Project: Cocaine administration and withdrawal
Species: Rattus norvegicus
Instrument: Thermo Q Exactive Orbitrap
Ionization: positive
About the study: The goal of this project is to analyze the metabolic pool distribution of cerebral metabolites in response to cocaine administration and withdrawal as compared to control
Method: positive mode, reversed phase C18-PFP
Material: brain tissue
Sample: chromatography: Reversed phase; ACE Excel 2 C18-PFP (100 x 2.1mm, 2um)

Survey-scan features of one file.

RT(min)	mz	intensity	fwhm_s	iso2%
4.95	500.3	3.7e4	3	-
4.96	179.2	9.2e4	2	-
4.96	473.5	8.6e4	2	-
4.96	451.2	5.2e4	2	-
4.97	498.1	4.0e4	2	-
4.98	467.3	4.8e4	6	-
5.00	215.2	3.0e4	18	-
5.01	326.4	7.7e4	2	-
5.01	232.1	3.8e4	4	-
5.02	258.1	3.8e4	3	-
5.02	300.1	8.2e4	3	-
5.02	195.1	8.1e4	3	-
5.02	194.3	3.1e4	3	-
5.02	484.1	3.1e4	3	-
5.03	598.4	2.9e4	3	-
5.04	234.0	9.3e4	4	-
5.04	271.2	9.3e4	2	-
5.04	239.2	5.4e4	4	-
5.04	248.1	3.9e4	3	-
5.04	905.5	3.0e4	3	-
5.04	218.1	2.9e4	13	-
5.04	217.1	9.9e4	4	-
5.04	335.3	9.0e4	3	-
5.04	391.2	4.8e4	3	-
5.04	533.4	4.0e4	2	-
5.04	563.4	3.4e4	4	-
5.04	558.3	3.0e4	3	-
5.05	145.2	1.1e5	21	-
5.05	389.2	6.4e4	3	-
5.05	233.2	3.3e4	20	-
5.05	357.1	3.0e4	4	-
5.06	334.1	5.7e4	3	-
5.06	339.3	4.5e4	3	-
5.06	373.3	3.3e4	3	-
5.06	144.4	3.1e4	4	-
5.07	195.9	1.1e5	19	-
5.07	267.2	4.3e4	14	-
5.07	368.3	3.4e4	2	-
5.07	333.4	3.0e4	3	-
5.07	400.4	1.1e5	2	24
